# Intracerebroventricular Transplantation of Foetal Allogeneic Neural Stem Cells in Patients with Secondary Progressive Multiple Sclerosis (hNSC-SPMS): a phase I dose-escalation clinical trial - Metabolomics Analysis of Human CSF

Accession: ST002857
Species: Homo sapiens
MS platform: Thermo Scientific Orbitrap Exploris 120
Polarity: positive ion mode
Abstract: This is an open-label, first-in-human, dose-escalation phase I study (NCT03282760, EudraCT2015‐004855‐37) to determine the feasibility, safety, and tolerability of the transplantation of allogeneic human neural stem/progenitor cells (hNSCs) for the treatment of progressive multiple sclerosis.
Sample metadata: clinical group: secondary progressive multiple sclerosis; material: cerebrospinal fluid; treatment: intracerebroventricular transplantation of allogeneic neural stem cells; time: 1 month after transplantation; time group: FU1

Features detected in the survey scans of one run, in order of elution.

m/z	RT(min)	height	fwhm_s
283.2632	1.63	3.8e5	59
102.0552	1.63	2.2e5	68
447.1166	1.64	1.4e5	69
151.0754	1.64	7.5e4	34
109.5155	1.64	5.5e4	4
167.0554	1.64	1.6e5	56
201.9909	1.65	1.1e5	61
263.2370	1.65	7.7e4	57
353.2664	1.65	4.8e4	11
270.2145	1.66	7.0e4	58
630.1925	1.66	6.0e4	60
275.8888	1.66	5.8e4	31
98.0161	1.66	7.3e4	4
300.2614	1.66	7.2e4	37
115.0391	1.66	1.1e5	58
171.1015	1.66	5.9e4	3
225.1849	1.67	5.2e4	60
103.0392	1.67	2.1e5	55
113.0295	1.67	5.7e4	5
119.0294	1.68	1.1e5	2
100.0141	1.69	1.3e5	54
215.0162	1.69	1.2e5	6
186.9562	1.69	6.1e5	43
204.9668	1.69	8.1e4	32
156.0421	1.70	6.8e4	13
185.1171	1.70	5.3e4	21
90.5071	1.71	2.5e5	2
91.0060	1.71	1.2e5	11
113.0599	1.71	9.4e4	58
119.0293	1.71	9.2e4	2
313.2374	1.71	4.9e4	11
101.0599	1.71	9.0e4	43
129.0547	1.71	7.5e4	54
247.1665	1.73	1.2e5	1
366.1119	1.73	2.5e5	1
252.0727	1.73	1.6e5	1
349.0853	1.73	1.1e5	1
144.1020	1.73	9.2e4	2
485.1129	1.73	7.7e4	8
87.5057	1.73	5.0e4	5
115.0172	1.73	4.7e4	9
220.1180	1.74	1.4e5	1
119.0294	1.74	1.1e5	2
89.0109	1.74	6.5e4	2
157.0859	1.74	1.2e5	7
112.5193	1.74	5.9e4	3
157.1223	1.74	4.7e4	53
149.9558	1.75	1.2e5	9
331.9152	1.75	7.1e4	5
311.2217	1.75	5.9e4	7
170.0812	1.75	4.8e4	2
147.0309	1.75	4.7e4	4
232.1544	1.75	1.7e5	2
159.0258	1.75	1.6e5	1
303.8838	1.75	9.6e4	21
166.0863	1.75	8.6e4	5
234.1320	1.75	6.1e4	4
211.1329	1.75	4.7e4	51
221.0346	1.75	1.8e5	2
223.0327	1.75	8.3e4	1
78.9990	1.75	6.6e4	9
365.1936	1.75	6.6e4	14
238.0611	1.75	5.0e4	2
201.1121	1.75	4.9e4	56
199.9879	1.76	2.0e5	45
217.1045	1.76	1.3e5	1
131.9619	1.76	1.1e5	2
441.1886	1.76	1.1e5	19
279.2319	1.76	8.7e4	67
195.1228	1.76	8.2e4	1
295.2268	1.76	7.0e4	29
165.9828	1.76	5.0e4	8
148.9533	1.76	4.9e4	2
227.2006	1.76	4.9e4	10
298.0970	1.76	5.2e5	1
145.9793	1.76	4.8e5	4
90.5070	1.76	3.4e5	8
147.9774	1.76	2.3e5	4
281.2475	1.76	1.8e5	60
247.1289	1.76	1.6e5	1
157.0835	1.76	1.6e5	3
136.1121	1.76	1.6e5	2
169.0859	1.76	1.2e5	32
155.1179	1.76	9.5e4	2
143.0703	1.76	8.6e4	10
292.3757	1.76	8.4e4	25
149.9975	1.76	7.9e4	3
169.0972	1.76	7.9e4	3
113.0295	1.76	6.7e4	6
177.9797	1.76	6.5e4	9
139.0754	1.76	5.4e4	29
258.2177	1.77	3.7e5	1
253.2162	1.77	2.5e5	85
136.0619	1.77	1.1e5	67
76.0393	1.77	1.1e5	6
161.9974	1.77	9.5e4	3
83.0605	1.77	7.5e4	2
239.1490	1.77	2.9e5	1
192.0995	1.77	1.5e5	1
102.0095	1.77	7.5e4	3
120.0890	1.77	7.5e4	8
251.2006	1.77	7.1e4	61
109.1014	1.77	6.6e4	19
194.1151	1.78	3.0e5	1
155.1067	1.78	2.9e5	1
137.0962	1.78	2.6e5	1
261.1445	1.78	2.6e5	1
152.1070	1.78	2.4e5	1
159.0917	1.78	2.3e5	1
173.1295	1.78	2.0e5	2
113.0169	1.78	1.3e5	2
146.0601	1.78	1.2e5	1
235.2057	1.78	1.0e5	8
155.0703	1.78	9.6e4	23
283.1905	1.78	9.1e4	6
77.0011	1.78	8.0e4	7
112.9670	1.78	7.7e4	46
282.2792	1.78	7.1e4	14
153.0911	1.78	6.9e4	4
183.1016	1.78	6.6e4	2
119.5175	1.78	6.2e4	4
560.1320	1.78	5.7e4	4
610.1837	1.78	5.5e4	2
283.2268	1.78	5.2e4	65
182.0691	1.78	3.4e5	1
280.9968	1.78	3.0e5	1
524.9346	1.78	1.9e5	2
510.9591	1.78	1.8e5	1
522.9364	1.78	1.4e5	1
117.5302	1.78	1.3e5	5
107.5176	1.78	1.2e5	2
115.0755	1.78	1.0e5	4
117.9597	1.78	7.9e4	6
340.2847	1.78	7.5e4	4
98.0602	1.78	6.8e4	1
158.1539	1.78	6.6e4	32
99.5155	1.78	6.6e4	3
130.0863	1.78	5.9e4	2
160.0055	1.78	5.9e4	5
141.9951	1.78	5.6e4	5
139.9880	1.78	5.4e4	4
112.0395	1.78	4.9e4	1
183.9885	1.79	2.6e5	50
169.1335	1.79	1.9e5	1
194.9750	1.79	1.8e5	52
99.5143	1.79	1.0e5	5
200.9957	1.79	1.0e5	8
169.1223	1.79	7.7e4	4
100.0395	1.79	7.0e4	11
171.1016	1.79	7.0e4	5
595.1562	1.79	6.9e4	6
87.0918	1.79	6.1e4	9
88.0758	1.79	6.0e4	61
123.0554	1.79	5.7e4	46
178.9907	1.79	5.5e4	21
398.1381	1.79	6.8e5	1
299.2581	1.79	3.7e5	87
158.0964	1.79	1.9e5	1
158.1176	1.79	1.2e5	3
158.0812	1.79	1.1e5	18
98.0162	1.79	1.1e5	2
227.1252	1.79	8.9e4	2
112.5193	1.79	8.6e4	2
167.9986	1.79	8.1e4	10
131.9037	1.79	5.9e4	56
167.1067	1.79	5.3e4	7
183.0991	1.80	3.7e5	1
344.2280	1.80	3.2e5	1
269.1261	1.80	4.7e5	1
388.2542	1.80	4.2e5	1
150.1277	1.80	1.3e5	1
143.1068	1.80	1.2e5	2
328.9155	1.80	9.8e4	7
127.0755	1.80	9.7e4	24
152.0706	1.80	5.3e4	1
255.1567	1.80	1.1e5	1
835.9818	1.81	7.8e5	1
891.3810	1.81	7.7e5	1
954.1940	1.81	7.7e5	1
834.9198	1.81	6.8e5	1
891.7810	1.81	6.7e5	1
955.3348	1.81	6.2e5	2
835.8569	1.81	6.0e5	2
955.4785	1.81	4.8e5	1
954.9060	1.81	3.4e5	1
785.8066	1.81	2.9e5	1
890.7806	1.81	2.1e5	1
890.5806	1.81	4.9e5	1
786.8062	1.81	4.0e5	1
835.6690	1.81	3.8e5	1
834.7949	1.81	2.9e5	1
786.8672	1.81	2.6e5	2
91.5048	1.82	1.4e5	55
829.4466	1.82	6.6e5	1
114.0915	1.82	5.7e5	2
664.0596	1.83	6.2e5	1
737.3980	1.83	5.4e5	1
948.0818	1.83	5.2e5	1
663.9595	1.83	4.8e5	2
830.1983	1.83	4.3e5	2
